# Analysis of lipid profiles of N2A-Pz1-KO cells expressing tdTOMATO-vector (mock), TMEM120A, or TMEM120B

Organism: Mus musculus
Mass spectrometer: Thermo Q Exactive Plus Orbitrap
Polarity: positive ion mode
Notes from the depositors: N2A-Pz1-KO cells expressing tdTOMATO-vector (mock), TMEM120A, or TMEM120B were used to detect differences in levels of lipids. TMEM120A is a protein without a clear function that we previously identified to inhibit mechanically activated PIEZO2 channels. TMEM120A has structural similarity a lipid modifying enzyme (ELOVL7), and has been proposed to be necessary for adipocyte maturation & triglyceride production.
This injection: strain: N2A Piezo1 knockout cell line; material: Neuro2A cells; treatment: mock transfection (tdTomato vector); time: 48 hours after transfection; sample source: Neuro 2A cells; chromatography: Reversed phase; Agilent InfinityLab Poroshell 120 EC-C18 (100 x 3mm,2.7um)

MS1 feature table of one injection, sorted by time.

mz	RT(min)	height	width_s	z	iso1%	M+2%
729.0552	13.22	1.4e5	8	-	-	-
731.0383	13.23	3.7e5	9	1	21	-
664.4897	13.23	3.6e5	9	-	-	-
701.5110	13.23	1.7e5	12	-	-	-
766.5368	13.23	1.1e5	12	-	-	-
399.3457	13.23	8.6e4	7	-	-	-
606.5195	13.23	7.3e4	7	-	-	-
777.5623	13.24	5.8e5	13	-	-	-
510.4873	13.24	5.0e5	10	1	30	-
798.5627	13.24	2.0e5	4	1	49	-
755.0351	13.24	1.9e5	8	-	-	-
502.4455	13.24	1.8e5	10	-	-	-
635.4997	13.24	1.1e5	10	-	-	-
585.5556	13.24	1.1e5	6	-	-	-
843.5836	13.24	1.0e5	6	-	-	-
779.5688	13.24	8.4e4	5	-	-	-
326.2529	13.24	8.1e4	10	-	-	-
841.5420	13.24	7.6e4	8	-	-	-
637.4984	13.25	4.5e5	12	-	-	-
512.5027	13.25	2.9e5	11	1	47	-
799.5441	13.25	2.5e5	9	-	-	-
920.6202	13.25	1.9e5	10	-	-	-
731.9184	13.25	1.2e5	11	-	-	-
899.5987	13.25	9.8e4	5	-	-	-
891.6778	13.25	8.1e4	6	-	-	-
653.9981	13.25	7.8e4	4	-	-	-
665.4937	13.25	1.8e5	10	-	-	-
840.5378	13.25	8.3e4	8	-	-	-
762.5627	13.25	7.6e4	7	-	-	-
862.5543	13.26	2.2e5	16	-	-	-
823.5866	13.26	1.7e5	21	-	-	-
537.5229	13.26	1.5e5	12	-	-	-
795.6196	13.26	1.4e5	15	-	-	-
739.5951	13.26	1.3e5	7	-	-	-
1093.7339	13.26	7.8e4	4	-	-	-
736.5825	13.27	3.7e5	12	-	-	-
820.6605	13.27	2.6e5	12	-	-	-
788.5223	13.27	1.2e5	9	-	-	-
741.5593	13.27	1.1e5	4	-	-	-
859.5874	13.27	1.1e5	4	-	-	-
382.3670	13.27	1.1e5	8	-	-	-
802.5942	13.27	1.1e5	12	-	-	-
662.5098	13.28	4.1e5	11	1	39	-
770.5071	13.28	2.0e5	10	-	-	-
566.9115	13.28	1.3e5	70	-	-	-
711.9446	13.28	1.3e5	10	-	-	-
702.5063	13.28	1.1e5	12	-	-	-
1096.8096	13.28	1.0e5	4	-	-	-
732.7668	13.28	8.7e4	10	-	-	-
903.5937	13.28	8.4e4	6	-	-	-
1109.3172	13.29	1.0e5	4	1	93	-
467.4083	13.29	7.6e4	4	-	-	-
913.5760	13.30	6.3e5	13	1	60	-
833.6719	13.30	5.4e5	12	1	57	-
819.6569	13.30	5.3e5	12	-	-	-
804.5722	13.30	4.8e5	21	-	-	-
794.5689	13.30	3.2e5	15	-	-	-
757.5393	13.30	7.9e4	4	-	-	-
424.3620	13.30	7.2e4	5	-	-	-
828.5719	13.31	2.4e5	9	-	-	-
724.5481	13.31	2.1e5	11	-	-	-
733.1817	13.31	1.3e5	12	1	51	-
444.2734	13.31	9.2e4	5	-	-	-
706.5925	13.32	5.4e5	7	1	26	-
661.5152	13.32	2.7e5	8	-	-	-
875.5989	13.32	2.3e5	9	-	-	-
825.5813	13.32	1.5e5	20	-	-	-
608.5591	13.32	1.2e5	11	-	-	-
432.8841	13.32	9.1e4	4	-	-	-
619.4096	13.32	6.2e5	7	2	69	-
714.5049	13.32	3.3e5	18	1	58	-
805.5764	13.32	3.2e5	20	-	-	-
822.5836	13.32	2.8e5	17	-	-	-
1123.3275	13.32	1.7e5	3	-	-	-
630.4004	13.32	1.6e5	4	-	-	-
492.4764	13.32	1.3e5	4	-	-	-
413.3766	13.32	1.1e5	8	-	-	-
771.5111	13.32	1.0e5	9	-	-	-
767.5240	13.32	9.0e4	3	-	-	-
946.7168	13.33	1.9e5	9	1	58	-
768.0431	13.33	1.5e5	9	-	-	-
354.2839	13.33	8.2e4	3	-	-	-
792.3259	13.34	6.8e5	14	1	39	-
666.6377	13.34	6.4e5	10	1	45	14
697.6519	13.34	5.7e5	11	-	-	-
537.5061	13.34	5.0e5	11	-	-	-
758.0561	13.34	1.4e5	10	-	-	-
861.6025	13.34	1.0e5	13	-	-	-
814.5902	13.35	2.5e5	9	1	47	-
777.3264	13.35	1.8e5	16	-	-	-
643.4089	13.35	1.0e5	5	-	-	-
817.5401	13.35	9.0e4	5	-	-	-
935.6392	13.36	2.3e5	11	-	-	-
778.5932	13.36	1.9e5	8	-	-	-
795.5716	13.36	1.3e5	11	-	-	-
896.6198	13.36	1.3e5	13	-	-	-
353.1736	13.36	8.1e4	5	-	-	-
385.3454	13.37	3.2e5	11	1	33	-
785.5761	13.37	3.0e5	4	-	-	-
737.5669	13.37	2.7e5	11	-	-	-
